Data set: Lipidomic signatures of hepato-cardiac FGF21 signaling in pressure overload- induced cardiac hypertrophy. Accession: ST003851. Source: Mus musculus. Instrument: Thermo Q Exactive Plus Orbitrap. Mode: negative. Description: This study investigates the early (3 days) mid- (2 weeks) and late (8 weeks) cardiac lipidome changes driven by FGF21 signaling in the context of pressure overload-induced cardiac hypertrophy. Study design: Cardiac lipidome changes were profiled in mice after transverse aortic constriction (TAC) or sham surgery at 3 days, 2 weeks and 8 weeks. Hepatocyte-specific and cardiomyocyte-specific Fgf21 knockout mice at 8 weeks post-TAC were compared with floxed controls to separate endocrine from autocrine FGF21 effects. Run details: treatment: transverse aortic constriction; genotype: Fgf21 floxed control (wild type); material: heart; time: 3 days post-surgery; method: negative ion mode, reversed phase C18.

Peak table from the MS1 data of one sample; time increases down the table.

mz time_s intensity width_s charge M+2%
324.8977 40 1.0e5 5 - -
299.8757 40 9.5e4 8 - -
422.8866 40 8.5e4 8 - -
164.8943 40 8.1e4 34 - -
202.8582 40 7.7e4 36 - -
420.8902 40 6.2e4 8 - -
253.1445 41 1.2e5 11 - -
209.1538 41 7.2e4 6 - -
243.1599 41 5.8e4 9 - -
166.0497 42 8.1e4 3 - -
324.8980 43 1.0e5 7 - -
193.0860 43 6.8e4 7 - -
239.0670 43 1.9e5 6 - -
438.0990 43 8.0e4 4 - -
214.0502 43 7.2e4 4 - -
409.0964 43 6.4e4 4 - -
211.1331 43 6.3e4 6 - -
407.1565 45 2.0e5 4 1 -
199.8637 45 1.1e5 36 - -
396.0990 45 1.0e5 5 - -
587.3593 45 9.9e4 3 - -
510.0795 45 8.6e4 4 - -
422.1045 45 8.2e4 4 - -
392.0939 45 7.5e4 4 - -
552.0765 45 7.4e4 5 - -
235.1337 45 7.2e4 5 - -
192.1146 45 6.2e4 4 - -
376.0988 45 1.4e5 4 - -
241.1442 45 1.4e5 6 - -
265.1480 45 1.0e5 7 - -
668.0662 45 9.6e4 10 - -
391.1073 45 8.8e4 4 - -
339.0545 45 8.7e4 4 - -
260.8990 46 1.6e5 36 - -
212.9972 46 6.1e4 4 - -
297.8784 48 9.6e4 3 - -
194.0813 48 1.9e5 5 - -
311.1638 49 1.9e5 7 1 29
234.8195 49 1.3e5 9 - -
555.2733 50 7.1e4 6 - -
586.3157 51 1.9e5 7 1 -
300.7844 51 9.6e4 9 - -
447.1618 51 1.0e5 6 - -
267.1968 52 1.5e5 5 - -
295.2281 53 6.9e4 7 - -
562.3156 54 1.6e5 6 1 -
256.9064 55 2.8e5 28 - -
233.1543 56 2.3e5 7 1 -
512.2996 56 1.4e5 6 - -
277.8748 56 8.6e4 30 - -
212.9972 56 6.0e4 9 - -
726.3101 56 6.0e4 6 - -
218.9879 56 1.1e5 42 - -
552.3101 56 8.6e4 6 - -
640.3262 56 7.7e4 6 - -
761.2604 56 7.5e4 7 - -
247.1701 56 6.7e4 7 - -
307.9076 57 1.6e5 9 - -
401.8812 58 2.2e5 22 - -
673.2080 58 6.1e4 6 - -
216.8454 59 9.8e4 20 - -
327.2335 59 6.6e4 7 - -
615.3503 59 1.0e5 7 - -
460.3287 59 6.8e4 4 - -
241.1807 59 6.5e4 5 - -
245.0041 59 6.1e4 15 - -
271.2282 59 6.1e4 7 - -
341.0040 60 9.8e4 13 - -
229.8611 60 1.8e5 37 - -
301.9559 60 8.5e4 12 - -
183.8550 60 8.2e4 9 - -
567.3398 60 7.8e4 7 - -
230.9882 60 6.5e4 6 - -
614.3473 61 2.6e5 8 - -
678.3098 61 8.5e4 8 1 -
212.9972 61 6.2e4 16 - -
504.3102 62 1.6e5 8 1 -
713.2602 62 1.3e5 8 1 -
712.2622 62 9.1e4 7 - -
556.3261 62 9.0e4 6 - -
253.2172 62 6.5e4 5 - -
297.2438 62 1.1e5 7 - -
322.7981 62 6.6e4 17 - -
526.2945 63 1.2e5 11 1 -
486.3440 63 8.8e4 6 1 -
402.8813 63 8.7e4 20 - -
279.2332 64 9.5e4 7 - -
307.9078 64 8.1e4 8 - -
526.3154 64 2.1e5 6 1 -
468.3334 65 8.2e4 7 - -
249.1495 65 5.9e4 6 - -
514.3202 66 9.2e4 8 - -
283.7817 66 6.1e4 24 - -
250.1448 67 1.6e5 6 1 -
197.8558 67 1.1e5 26 - -
417.8764 67 9.7e4 11 1 -
299.7766 68 6.5e4 8 - -
552.3313 68 6.0e4 9 1 -
234.8195 68 5.8e4 7 - -
456.8332 69 6.4e4 21 - -
220.8867 71 1.7e5 5 - -
198.8735 71 8.6e4 10 - -
245.0039 73 7.0e4 5 - -
463.0224 73 6.4e4 11 - -
501.0366 73 6.0e4 11 - -
307.9074 74 8.2e4 6 - -
319.0025 74 7.7e4 24 - -
192.9883 74 7.6e4 10 - -
228.9926 74 6.3e4 15 - -
321.2204 75 1.4e5 18 - -
241.0102 75 1.2e5 9 - -
392.8385 75 1.2e5 8 - -
314.8609 75 1.1e5 12 - -
291.0074 75 9.9e4 9 - -
216.9923 75 7.2e4 27 - -
395.0153 75 7.1e4 9 - -
240.8705 75 7.1e4 9 - -
266.9899 75 6.8e4 8 - -
321.0181 75 6.7e4 11 - -
204.9885 75 6.4e4 7 - -
195.0065 75 6.4e4 9 - -
295.0012 75 6.4e4 14 - -
281.0056 75 6.3e4 10 - -
539.0350 75 6.1e4 11 - -
255.2329 76 1.7e5 7 - -
791.1852 76 1.4e5 7 - -
608.3188 76 1.2e5 7 1 -
333.0186 76 8.8e4 10 - -
529.0309 76 7.9e4 9 - -
315.0077 76 7.3e4 5 - -
387.0269 76 7.2e4 10 - -
183.0064 76 6.6e4 16 - -
513.0191 76 6.5e4 14 - -
313.8629 76 6.5e4 8 - -
154.9912 76 6.4e4 13 - -
305.0233 76 6.2e4 10 - -
1061.6801 76 1.2e5 7 1 -
264.1606 76 9.5e4 8 - -
643.2538 76 8.3e4 7 - -
230.9882 76 7.7e4 21 - -
337.0298 76 7.2e4 8 - -
215.0130 76 6.8e4 12 - -
257.0052 76 6.8e4 12 - -
447.0276 76 6.4e4 16 - -
487.0208 76 6.4e4 11 - -
308.9980 76 6.2e4 16 - -
519.0270 76 5.9e4 13 - -
341.8578 77 2.8e5 12 - -
530.3026 77 1.5e5 6 - -
444.3335 77 1.4e5 7 1 -
624.3523 77 1.4e5 7 - -
218.9879 77 1.3e5 35 - -
343.8532 77 1.3e5 12 - -
792.1835 77 1.1e5 8 1 -
405.0174 77 1.0e5 8 - -
670.2894 77 1.0e5 7 1 -
273.0168 77 8.6e4 11 - -
197.0022 77 8.1e4 12 - -
465.0179 77 8.0e4 9 - -
240.9902 77 7.7e4 17 - -
533.0428 77 7.5e4 8 - -
433.0118 77 7.3e4 14 - -
557.3211 77 7.3e4 7 - -
415.0214 77 7.3e4 16 - -
212.9972 77 7.2e4 7 - -
348.9934 77 6.6e4 11 - -
469.0297 77 6.5e4 14 - -
479.0338 77 6.5e4 9 - -
162.9975 77 6.4e4 11 - -
349.0134 77 6.3e4 9 - -
543.0464 77 6.0e4 11 - -
185.0020 77 5.9e4 12 - -
365.0247 77 5.9e4 12 - -
537.0181 77 5.8e4 10 - -
480.2998 78 1.9e5 7 1 -
351.0089 78 1.1e5 14 - -
355.0202 78 9.6e4 9 - -
177.9020 78 9.6e4 21 - -
373.0112 78 9.6e4 12 - -
401.0059 78 8.4e4 8 - -
383.0155 78 8.0e4 12 - -
353.0245 78 7.4e4 34 - -
497.0247 78 7.0e4 11 - -
437.0238 78 6.7e4 12 - -
419.0331 78 6.6e4 10 - -
579.0274 78 6.5e4 14 - -
515.0153 78 6.4e4 18 - -
301.0118 78 6.2e4 9 - -
271.0210 78 6.0e4 9 - -
593.0438 78 5.9e4 11 - -
288.9918 78 5.9e4 7 - -
511.0401 78 5.8e4 8 - -
152.9956 78 1.1e5 11 - -
323.0138 78 9.3e4 10 - -
506.3254 78 8.5e4 12 - -
256.9552 78 8.0e4 21 - -
186.9977 79 7.5e4 15 - -
492.3547 79 7.0e4 6 - -
431.0161 79 6.9e4 13 - -
359.8461 79 1.2e5 11 - -
